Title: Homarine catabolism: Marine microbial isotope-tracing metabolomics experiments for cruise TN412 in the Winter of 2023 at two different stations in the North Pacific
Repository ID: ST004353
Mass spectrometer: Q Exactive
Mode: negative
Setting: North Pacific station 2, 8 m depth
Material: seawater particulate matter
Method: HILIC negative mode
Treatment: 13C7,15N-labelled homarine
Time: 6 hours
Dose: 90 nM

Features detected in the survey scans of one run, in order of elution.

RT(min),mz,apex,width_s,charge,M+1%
12.07,200.057,4.3e4,20,-,-
12.10,180.958,2.3e5,59,1,16
12.10,97.040,1.5e5,17,-,-
12.10,115.003,5.9e4,8,-,-
12.12,87.044,2.7e5,48,-,-
12.12,169.098,6.3e4,48,-,-
12.12,94.040,4.4e4,19,-,-
12.14,134.981,4.4e4,46,-,-
12.15,166.054,3.0e5,210,-,-
12.17,121.029,4.6e5,19,-,-
12.17,61.027,4.9e4,20,-,-
12.20,341.109,1.9e5,12,1,18
12.20,280.906,6.4e4,69,-,-
12.20,239.923,5.5e4,7,-,-
12.20,61.003,5.1e4,11,-,-
12.20,172.051,4.1e4,6,-,-
12.21,155.036,5.0e4,10,-,-
12.23,246.930,1.5e5,40,-,-
12.23,214.082,1.2e5,13,-,-
12.23,289.897,6.3e4,7,-,-
12.24,256.911,6.3e4,20,-,-
12.24,262.908,6.0e4,31,-,-
12.24,304.921,4.8e4,27,-,-
12.26,222.915,1.0e5,54,-,-
12.26,79.029,5.3e4,41,-,-
12.26,178.062,5.1e4,6,-,-
12.26,179.057,5.0e4,26,-,-
12.26,76.003,4.5e4,11,-,-
12.26,142.962,4.4e4,40,-,-
12.28,96.969,4.0e5,51,-,-
12.28,162.959,3.8e5,4,-,-
12.28,122.967,3.7e5,5,-,-
12.28,122.035,3.0e5,16,-,-
12.28,228.932,2.1e5,7,-,-
12.28,188.939,2.0e5,26,-,-
12.28,166.957,1.3e5,8,-,-
12.28,80.011,1.2e5,91,-,-
12.28,294.904,6.7e4,30,-,-
12.28,72.992,4.5e4,24,-,-
12.28,241.084,4.5e4,7,-,-
